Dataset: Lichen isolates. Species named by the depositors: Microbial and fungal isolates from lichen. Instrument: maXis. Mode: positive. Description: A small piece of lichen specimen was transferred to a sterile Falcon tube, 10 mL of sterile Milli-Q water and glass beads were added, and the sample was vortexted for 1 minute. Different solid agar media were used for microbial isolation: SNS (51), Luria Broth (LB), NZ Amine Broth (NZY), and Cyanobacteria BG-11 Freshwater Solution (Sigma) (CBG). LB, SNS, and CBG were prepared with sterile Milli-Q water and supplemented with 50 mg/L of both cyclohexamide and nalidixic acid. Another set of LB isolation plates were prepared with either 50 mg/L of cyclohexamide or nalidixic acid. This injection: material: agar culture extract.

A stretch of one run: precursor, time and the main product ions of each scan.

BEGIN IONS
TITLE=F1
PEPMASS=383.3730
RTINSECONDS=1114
367.336 999
159.116 450
145.098 358
381.234 352
153.990 333
200.173 333
339.410 308
117.064 290
363.308 290
107.084 284
368.340 284
137.900 278
313.275 271
98.122 265
326.005 265
294.184 259
178.137 253
260.782 253
288.180 253
215.179 247
255.207 247
381.328 247
381.280 241
135.957 234
174.131 234
227.759 234
161.121 228
171.126 228
199.152 228
213.178 228
230.174 228
252.907 228
315.258 222
339.168 222
366.162 222
END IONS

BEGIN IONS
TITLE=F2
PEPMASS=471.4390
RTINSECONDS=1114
469.318 999
216.925 811
254.235 724
119.084 681
150.049 666
204.149 652
442.662 652
97.862 637
211.195 637
351.267 623
427.280 579
333.958 550
318.723 521
404.746 521
181.023 507
329.124 507
377.348 493
302.914 449
END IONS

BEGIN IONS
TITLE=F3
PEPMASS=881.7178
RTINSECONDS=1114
217.103 999
645.342 928
299.262 871
523.473 354
357.012 301
145.059 256
879.543 225
175.038 212
116.969 208
600.402 203
266.173 199
384.385 199
541.473 199
850.442 199
360.979 195
455.291 195
319.231 190
441.293 190
524.459 190
719.325 190
193.113 186
439.248 186
456.290 186
755.816 186
712.355 181
300.259 177
405.130 177
218.126 172
499.391 172
549.422 172
593.376 172
594.011 172
646.361 172
867.831 168
END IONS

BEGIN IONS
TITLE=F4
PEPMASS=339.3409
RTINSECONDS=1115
178.797 999
213.823 879
301.157 844
337.141 792
320.997 706
97.091 620
149.138 603
END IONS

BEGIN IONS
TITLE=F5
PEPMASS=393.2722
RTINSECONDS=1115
174.988 999
298.727 764
346.201 749
371.973 734
342.209 720
349.177 661
342.139 646
391.133 646
302.921 602
209.184 573
310.020 573
304.249 514
391.346 500
313.172 485
391.181 352
END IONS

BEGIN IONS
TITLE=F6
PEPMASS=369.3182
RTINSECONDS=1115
367.381 999
367.334 818
350.347 689
366.380 543
128.112 517
112.092 491
133.102 439
367.203 439
259.988 431
282.280 405
367.276 405
207.208 388
227.176 379
120.089 370
357.075 370
327.228 353
111.119 327
208.172 319
156.990 310
78.961 301
152.155 301
316.308 301
367.234 267
END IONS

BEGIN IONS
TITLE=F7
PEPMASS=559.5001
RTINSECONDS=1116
458.878 999
202.859 893
557.426 893
490.174 859
261.126 841
217.110 824
556.869 824
557.484 824
332.839 806
159.091 788
179.076 788
173.087 771
301.209 771
343.087 771
279.150 754
136.112 736
312.250 718
117.135 701
134.137 701
323.126 701
402.239 701
403.182 701
456.808 701
504.224 701
557.334 683
371.099 666
523.322 666
552.598 666
199.073 648
389.953 648
555.343 648
556.343 648
299.967 631
518.494 631
159.114 613
512.453 613
END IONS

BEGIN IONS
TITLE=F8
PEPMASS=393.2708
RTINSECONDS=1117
391.187 999
331.159 809
165.165 773
238.137 666
336.260 654
185.010 631
349.195 631
123.089 618
148.975 571
158.973 571
350.177 571
331.829 559
391.322 535
389.669 523
174.980 512
288.071 512
305.207 512
331.186 500
169.153 488
181.049 476
329.073 452
169.013 440
187.152 440
228.985 440
330.710 440
181.095 428
201.029 416
354.202 416
390.432 416
313.174 393
END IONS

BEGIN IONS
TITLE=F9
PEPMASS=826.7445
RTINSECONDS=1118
408.306 999
441.298 907
250.178 890
221.175 508
409.310 456
442.307 435
266.176 297
220.165 217
236.166 215
294.172 184
137.077 171
823.539 171
295.175 167
249.171 159
410.317 159
443.300 144
217.103 140
441.236 140
171.079 130
824.534 130
822.562 127
826.749 127
164.069 123
85.095 119
136.152 119
249.019 117
146.154 115
510.287 113
173.152 109
278.159 109
248.157 107
222.182 105
231.104 105
273.960 105
783.535 105
362.300 102
END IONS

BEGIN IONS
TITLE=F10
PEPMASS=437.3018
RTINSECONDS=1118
357.347 999
421.358 577
422.351 560
173.131 517
188.002 491
301.225 457
423.347 439
434.335 439
113.076 422
421.004 422
224.103 396
251.267 379
319.301 379
421.405 379
332.185 371
173.066 362
199.191 362
240.054 362
173.011 353
338.955 353
351.221 353
354.181 353
380.379 353
253.158 345
305.096 345
339.336 345
117.866 336
351.180 336
418.183 336
274.183 327
170.991 319
231.213 319
372.202 319
432.433 319
273.891 310
326.137 310
END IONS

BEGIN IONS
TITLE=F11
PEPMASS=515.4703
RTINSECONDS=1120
495.377 999
222.182 805
244.194 749
406.882 749
513.369 735
207.119 708
269.149 694
130.154 666
217.105 624
504.468 624
299.146 611
328.171 611
500.342 611
221.175 597
292.819 597
455.333 597
119.906 583
497.359 583
163.143 569
207.219 555
324.895 555
474.075 555
491.081 555
209.177 541
344.225 541
437.176 541
173.134 527
299.105 527
416.325 527
452.373 527
254.247 513
281.174 513
497.391 513
321.389 500
512.389 500
341.182 486
END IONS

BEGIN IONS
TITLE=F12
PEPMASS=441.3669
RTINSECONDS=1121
439.369 999
439.271 851
212.022 753
339.281 654
365.214 654
323.179 629
276.009 617
439.038 604
315.162 592
331.000 580
293.177 567
421.365 567
275.259 518
303.738 518
226.163 506
430.201 506
383.241 493
405.358 493
414.253 481
333.321 469
438.406 469
151.020 456
359.361 444
402.278 444
425.262 444
281.799 432
422.363 432
438.246 395
401.275 333
END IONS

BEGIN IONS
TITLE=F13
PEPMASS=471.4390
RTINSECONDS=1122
469.321 999
171.019 500
268.099 474
156.955 465
386.964 448
342.139 439
208.080 431
347.672 405
395.351 405
168.016 396
434.364 388
166.123 379
262.123 379
418.247 379
142.936 370
431.263 362
390.224 353
453.439 353
118.964 344
418.310 344
287.102 336
344.119 336
137.057 327
205.088 327
344.987 327
350.282 327
357.952 327
453.335 327
250.051 319
299.264 319
316.187 310
327.123 310
180.105 302
381.293 284
452.433 276
372.207 207
END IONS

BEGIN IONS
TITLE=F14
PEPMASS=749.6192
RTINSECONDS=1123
95.088 999
745.710 999
279.163 920
363.269 840
395.280 840
191.041 809
441.307 777
584.382 777
330.200 761
293.201 729
163.034 713
235.109 713
469.315 713
745.672 713
217.103 697
713.740 697
457.493 682
207.133 666
157.004 650
413.293 650
745.595 650
145.040 634
262.149 634
318.175 634
438.288 634
605.566 634
141.093 618
678.603 618
688.385 618
367.221 603
544.618 603
694.088 603
729.646 603
111.110 587
251.235 587
496.650 587
END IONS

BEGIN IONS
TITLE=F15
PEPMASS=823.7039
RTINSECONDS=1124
250.177 999
177.113 611
341.271 492
605.845 452
442.322 428
563.391 428
193.136 396
243.107 388
266.161 381
442.293 373
821.081 373
752.534 365
821.554 365
261.132 357
805.270 357
134.970 341
474.201 341
820.619 325
221.176 317
581.172 317
367.140 309
280.084 301
410.220 301
755.737 301
807.457 301
407.247 293
503.093 293
635.572 293
791.465 293
217.105 285
311.297 285
365.168 285
801.840 285
222.179 277
599.123 277
664.349 277
END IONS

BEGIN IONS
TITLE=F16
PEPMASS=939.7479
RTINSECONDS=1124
937.846 999
628.538 691
523.413 638
437.243 606
509.290 553
938.156 521
446.972 510
534.820 489
217.102 478
831.659 457
918.745 457
412.271 446
388.323 436
445.290 436
893.816 436
469.294 415
746.455 415
937.583 415
193.073 404
401.281 404
428.152 404
619.504 404
937.650 404
503.381 393
778.573 393
784.593 393
209.011 383
278.943 383
464.380 383
467.293 383
505.461 383
590.338 383
558.089 372
839.748 372
935.022 329
END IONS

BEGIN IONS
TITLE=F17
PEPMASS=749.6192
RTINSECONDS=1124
722.149 999
720.476 916
50.997 866
442.824 866
446.341 866
540.464 832
171.004 799
235.060 799
467.404 799
541.491 799
231.165 783
631.480 783
728.570 766
745.533 766
129.064 749
379.270 749
429.198 749
111.083 733
361.220 733
381.323 733
87.049 716
233.230 716
329.174 699
349.245 699
728.156 699
153.092 683
183.082 683
323.923 683
491.254 683
625.418 683
745.611 683
746.578 666
747.494 666
441.295 650
587.537 650
145.047 633
END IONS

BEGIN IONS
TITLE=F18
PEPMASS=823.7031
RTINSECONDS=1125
643.423 999
168.207 948
173.071 846
203.038 846
328.878 829
655.524 812
178.116 795
236.171 795
781.769 778
408.302 762
205.116 745
250.175 745
452.284 745
221.172 711
821.574 694
406.340 660
714.372 660
214.994 643
198.119 626
413.253 626
453.941 626
544.519 626
568.680 626
657.472 626
672.514 626
819.752 609
323.264 592
480.257 592
613.165 592
820.681 592
END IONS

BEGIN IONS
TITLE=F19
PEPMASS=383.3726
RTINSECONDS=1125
381.304 999
342.990 866
317.994 833
364.320 833
235.213 799
381.228 766
265.148 716
232.978 700
214.971 683
310.283 683
381.090 666
220.255 616
157.104 600
END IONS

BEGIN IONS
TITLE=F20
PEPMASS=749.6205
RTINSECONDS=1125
291.217 999
273.189 980
705.094 961
351.254 923
413.280 886
103.958 829
339.816 829
409.241 829
495.254 810
367.285 791
671.482 791
730.704 791
153.151 773
437.209 773
667.466 773
698.351 773
711.391 773
745.606 773
746.530 773
473.291 754
747.721 754
96.987 735
461.233 735
494.457 735
173.068 716
175.132 716
746.669 716
349.210 697
427.222 697
503.262 697
523.266 697
557.454 697
579.480 697
689.079 697
136.073 679
195.167 679
END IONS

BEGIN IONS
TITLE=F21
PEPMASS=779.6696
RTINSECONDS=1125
261.132 999
266.933 942
392.144 923
195.142 867
777.577 867
53.983 848
164.991 848
120.965 830
254.133 811
424.376 811
761.646 792
184.072 773
441.318 773
574.451 735
301.948 716
365.191 716
467.370 716
576.561 716
672.504 716
305.263 698
385.178 698
427.234 698
542.464 698
631.450 698
653.488 698
453.343 660
586.828 660
699.782 660
775.583 641
776.646 641
776.485 547
END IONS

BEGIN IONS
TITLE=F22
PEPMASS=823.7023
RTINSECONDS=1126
821.604 999
408.302 854
752.255 767
192.145 709
295.183 652
786.930 652
819.495 623
807.564 608
217.102 594
627.534 594
781.747 594
479.437 579
820.622 579
249.164 565
263.210 565
539.413 565
548.651 565
561.993 565
632.465 565
646.288 565
686.448 565
753.495 565
150.092 550
280.167 550
397.264 550
403.252 550
441.314 536
338.134 521
379.246 521
406.319 521
821.074 521
455.320 507
628.547 507
755.555 507
811.794 507
821.505 376
END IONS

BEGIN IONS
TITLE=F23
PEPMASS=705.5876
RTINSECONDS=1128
371.121 999
561.476 982
472.266 965
441.297 949
560.037 915
529.265 832
703.415 832
703.567 815
536.312 799
133.899 782
533.357 782
617.519 765
702.529 749
703.351 749
253.074 716
399.262 716
446.118 716
156.068 699
603.495 699
93.069 666
341.105 666
426.321 666
492.591 666
501.429 666
620.614 666
144.054 649
299.942 649
421.237 649
668.196 649
700.795 649
210.992 632
703.503 632
151.956 616
501.540 616
523.995 616
639.617 616
END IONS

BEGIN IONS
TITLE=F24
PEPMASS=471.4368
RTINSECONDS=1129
469.312 999
469.263 581
318.310 520
408.364 520
393.173 459
446.139 448
329.004 438
147.113 428
175.029 428
220.270 428
137.133 377
312.922 377
347.130 377
419.026 377
399.194 367
337.260 357
431.742 357
469.201 347
END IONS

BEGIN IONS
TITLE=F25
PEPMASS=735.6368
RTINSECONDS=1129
353.266 999
325.271 948
459.279 807
733.430 794
96.927 692
198.047 692
379.057 679
671.571 679
217.101 666
694.971 640
466.347 628
179.052 615
322.124 615
489.408 615
530.141 602
688.515 602
733.020 602
469.317 577
725.646 577
405.346 564
713.679 564
201.072 551
415.287 551
446.278 551
491.131 551
730.312 551
146.116 538
323.104 538
395.280 538
588.788 538
670.937 538
717.472 538
175.085 525
177.113 525
370.336 525
620.848 525
END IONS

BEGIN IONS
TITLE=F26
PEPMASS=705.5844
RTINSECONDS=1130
562.473 999
299.062 940
561.500 911
702.550 822
415.275 808
409.109 764
383.317 749
169.101 720
691.574 720
505.350 705
300.046 676
427.156 661
506.339 661
174.123 646
373.095 646
671.535 631
446.117 617
549.412 617
571.008 617
702.350 617
703.487 617
115.072 602
149.046 602
545.584 602
702.592 602
123.040 588
237.235 588
567.443 588
703.430 588
379.181 573
682.981 573
133.069 558
209.008 558
265.229 558
645.536 558
692.663 558
END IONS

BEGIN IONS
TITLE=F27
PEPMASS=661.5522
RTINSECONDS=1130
217.100 999
659.494 848
186.143 825
659.462 732
495.272 604
488.255 592
116.054 569
308.317 546
441.302 546
406.304 511
472.271 511
441.753 500
523.477 500
658.430 500
272.204 488
378.306 488
588.030 488
231.204 476
309.128 476
515.322 476
617.407 476
659.544 476
218.102 465
624.424 465
659.404 465
393.304 453
499.066 441
507.423 441
595.345 441
146.113 430
255.194 430
579.395 430
627.471 418
191.123 406
259.164 406
278.289 406
END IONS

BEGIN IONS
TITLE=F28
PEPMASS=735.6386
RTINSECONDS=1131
395.276 999
671.501 840
441.289 727
325.271 693
733.433 681
413.283 647
647.955 647
673.506 624
143.110 613
141.008 602
421.237 579
507.450 556
708.274 545
720.581 545
177.111 534
191.090 534
312.257 534
670.529 534
672.491 534
353.272 522
249.183 511
279.212 511
562.263 511
732.403 511
249.230 500
304.978 500
564.677 500
586.014 500
153.020 488
211.030 488
326.288 488
177.166 477
381.374 477
521.388 477
601.440 477
350.882 465
END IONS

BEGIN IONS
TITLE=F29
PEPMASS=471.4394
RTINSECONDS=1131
469.324 999
469.364 944
204.188 417
381.677 409
452.408 409
260.155 386
319.170 386
403.461 370
317.295 362
468.281 354
377.072 346
392.302 346
427.325 346
469.055 346
469.093 346
238.816 338
151.971 330
442.360 330
457.761 330
464.921 330
173.019 323
272.821 323
173.081 315
341.216 307
451.426 307
469.464 299
302.920 291
336.260 291
265.154 283
355.298 283
142.036 275
208.011 275
301.896 275
END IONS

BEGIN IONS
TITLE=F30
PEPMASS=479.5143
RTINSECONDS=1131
461.426 999
441.289 487
225.141 301
462.434 251
309.888 198
423.379 166
204.954 160
125.107 157
154.044 157
237.130 157
442.295 151
187.155 144
283.271 144
315.162 144
126.110 141
284.263 141
450.365 138
217.106 135
420.335 135
463.424 135
476.392 132
133.062 129
477.243 129
421.357 126
447.233 126
321.326 122
167.058 119
459.395 119
460.262 119
322.326 116
359.659 116
387.935 116
422.369 116
461.781 116
166.929 113
256.783 113
END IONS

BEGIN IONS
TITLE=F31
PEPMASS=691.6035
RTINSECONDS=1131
217.110 999
663.247 892
549.473 773
689.511 746
286.075 732
187.811 706
628.533 706
461.276 692
608.086 679
146.120 666
185.132 666
644.525 666
95.084 653
311.031 653
209.094 626
311.122 626
463.279 626
599.533 626
647.109 626
607.340 613
133.065 600
267.005 600
439.385 600
654.934 586
659.592 586
270.977 573
461.785 573
184.888 559
448.096 559
280.264 546
395.339 546
617.584 546
688.592 546
417.366 532
658.913 532
91.056 519
END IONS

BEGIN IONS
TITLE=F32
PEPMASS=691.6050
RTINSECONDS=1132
302.218 999
464.852 913
549.494 878
688.602 878
173.082 861
345.183 844
417.203 844
543.406 826
688.552 826
505.430 809
688.458 809
584.324 792
441.214 758
657.381 758
639.442 723
436.153 706
650.754 706
172.998 689
302.920 689
371.087 689
448.450 689
543.104 689
219.214 672
589.343 672
203.180 654
261.130 654
266.173 654
516.696 654
225.060 637
254.079 637
268.121 637
375.096 637
246.032 620
290.213 620
357.071 620
372.103 620
END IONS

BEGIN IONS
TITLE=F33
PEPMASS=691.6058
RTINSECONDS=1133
217.109 999
689.382 982
121.029 966
226.052 966
267.167 966
508.615 966
488.218 931
488.275 914
551.063 914
289.196 897
605.819 881
671.641 881
225.063 847
428.143 830
501.348 830
216.063 813
275.123 813
493.319 813
323.218 796
446.193 796
688.383 796
253.118 779
478.270 779
525.937 779
125.131 762
372.218 762
589.468 762
688.533 762
666.293 745
689.005 745
163.071 728
360.282 728
465.255 728
611.889 728
384.371 711
631.549 711
END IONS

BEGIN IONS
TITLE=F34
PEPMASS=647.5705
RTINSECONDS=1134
647.563 999
391.294 743
149.133 621
599.176 577
250.160 566
614.008 544
624.910 544
219.116 533
451.345 533
536.429 522
631.599 510
645.429 510
392.266 500
284.189 489
372.978 489
217.104 477
429.375 477
300.134 466
644.510 466
179.036 455
435.704 455
163.112 444
589.530 444
598.387 444
138.060 433
345.119 433
441.292 433
643.559 422
422.847 411
572.720 411
618.206 411
267.108 400
645.650 400
229.132 389
545.490 389
582.506 389
END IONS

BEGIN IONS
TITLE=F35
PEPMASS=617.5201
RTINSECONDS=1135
217.100 999
615.496 951
613.883 819
615.423 819
615.319 722
467.166 614
455.263 590
466.539 590
340.289 578
249.198 566
261.221 554
319.254 554
207.184 518
562.516 518
201.074 506
422.695 506
613.523 506
263.248 493
137.068 481
465.310 481
489.247 481
555.439 481
614.498 481
363.279 469
545.452 469
557.477 469
261.057 457
569.385 457
173.081 445
283.045 445
602.448 445
602.594 445
548.444 433
614.589 421
339.283 409
END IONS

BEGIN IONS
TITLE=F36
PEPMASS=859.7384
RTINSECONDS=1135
441.295 999
442.297 606
856.223 140
275.803 93
857.198 93
235.917 82
578.506 82
523.497 77
339.302 76
231.215 74
423.125 74
238.170 70
339.991 70
265.076 68
499.362 68
316.118 65
424.702 65
175.132 64
217.108 62
218.104 62
316.161 62
735.535 62
438.295 61
856.572 61
352.728 59
363.078 59
440.861 59
855.568 59
411.328 58
571.363 58
383.306 56
711.081 56
780.527 56
856.809 56
109.103 55
155.104 55
END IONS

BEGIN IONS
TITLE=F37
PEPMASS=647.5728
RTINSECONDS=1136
217.101 999
645.535 429
570.208 253
258.162 244
626.194 240
116.071 236
644.369 236
325.753 232
374.279 232
560.687 223
361.242 210
609.116 210
547.076 206
590.101 206
633.506 206
645.047 206
383.305 201
231.140 197
574.465 197
643.948 197
186.194 193
522.788 189
137.066 184
533.481 184
630.589 184
195.144 180
498.994 180
612.404 180
645.818 180
351.206 176
421.200 176
424.301 176
472.378 176
473.681 176
477.378 176
431.192 171
END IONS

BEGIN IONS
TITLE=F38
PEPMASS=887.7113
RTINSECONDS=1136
631.327 999
659.370 754
441.292 555
469.289 428
469.326 339
127.037 292
646.364 284
645.340 258
883.815 258
632.334 241
603.407 237
137.129 233
193.192 229
660.368 224
760.470 220
298.186 216
109.107 212
186.099 207
421.179 203
465.328 203
867.810 203
471.344 199
523.478 199
757.384 199
873.547 199
245.998 195
295.967 191
471.281 191
538.148 191
805.472 191
430.692 186
827.536 186
441.790 182
708.681 178
150.920 174
369.026 174
END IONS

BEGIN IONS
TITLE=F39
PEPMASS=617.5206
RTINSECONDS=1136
614.423 999
615.437 776
173.079 744
217.103 722
408.336 605
615.499 595
207.130 553
469.299 531
151.116 521
613.372 510
158.098 489
187.067 489
196.210 489
280.034 478
381.949 467
169.106 457
431.390 457
529.389 457
62.065 446
352.329 446
451.303 446
535.330 446
597.555 446
179.068 436
449.350 436
559.491 436
385.785 425
263.207 414
515.370 414
613.882 414
557.487 404
339.277 393
615.343 393
613.845 383
49.007 372
439.275 372
END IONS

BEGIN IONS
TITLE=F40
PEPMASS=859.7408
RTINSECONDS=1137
441.296 999
442.296 301
315.149 131
443.296 110
856.206 102
857.197 69
236.263 56
173.118 49
455.294 47
373.344 43
241.731 42
366.267 42
430.357 42
318.072 41
378.398 41
457.271 41
357.134 40
401.129 40
445.309 40
856.712 40
END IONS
